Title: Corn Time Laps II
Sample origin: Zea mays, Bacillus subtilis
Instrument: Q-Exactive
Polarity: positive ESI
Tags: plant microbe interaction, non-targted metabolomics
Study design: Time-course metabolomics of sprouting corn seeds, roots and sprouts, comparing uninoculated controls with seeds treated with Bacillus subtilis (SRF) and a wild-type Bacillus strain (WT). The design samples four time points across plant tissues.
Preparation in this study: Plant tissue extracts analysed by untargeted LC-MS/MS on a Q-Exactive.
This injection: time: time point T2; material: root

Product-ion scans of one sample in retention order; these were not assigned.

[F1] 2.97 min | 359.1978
121.065 / 20, 145.028 / 16, 177.055 / 100, 314.138 / 52

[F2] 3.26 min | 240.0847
87.044 / 64, 158.082 / 30, 172.097 / 100, 240.085 / 17

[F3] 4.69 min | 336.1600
123.117 / 13, 124.112 / 26, 136.052 / 100, 242.139 / 5, 336.156 / 20

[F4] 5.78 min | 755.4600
81.070 / 1, 83.019 / 2, 124.938 / 3, 156.964 / 17, 179.843 / 2, 196.995 / 6, 295.954 / 1, 325.211 / 23, 419.195 / 2, 453.238 / 15, 470.191 / 2, 475.219 / 23, 755.460 / 100

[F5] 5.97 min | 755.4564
124.937 / 5, 156.964 / 17, 196.996 / 5, 218.237 / 1, 320.149 / 2, 325.211 / 24, 338.160 / 2, 380.173 / 2, 453.239 / 11, 466.706 / 1, 475.220 / 29, 600.511 / 1, 755.460 / 100

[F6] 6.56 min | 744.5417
135.054 / 3, 185.208 / 3, 217.124 / 4, 244.133 / 6, 308.150 / 12, 408.289 / 3, 548.130 / 4, 572.393 / 13, 684.516 / 13, 744.539 / 100

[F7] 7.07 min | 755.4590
91.874 / 3, 124.937 / 4, 156.964 / 19, 276.755 / 4, 295.961 / 4, 325.210 / 23, 353.011 / 3, 453.238 / 16, 458.499 / 3, 475.220 / 29, 485.952 / 4, 541.242 / 4, 649.284 / 4, 755.461 / 100

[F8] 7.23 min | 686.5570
141.054 / 8, 151.075 / 31, 167.070 / 7, 169.049 / 34, 169.086 / 10, 179.070 / 7, 180.038 / 5, 195.065 / 31, 197.081 / 37, 223.060 / 26, 241.071 / 100, 297.132 / 12, 315.143 / 11

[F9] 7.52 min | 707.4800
90.977 / 4, 134.982 / 11, 595.467 / 11, 639.496 / 100

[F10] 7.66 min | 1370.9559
327.079 / 6, 383.141 / 15, 439.203 / 43, 495.266 / 100, 551.328 / 57, 607.391 / 66, 663.454 / 97, 708.516 / 9
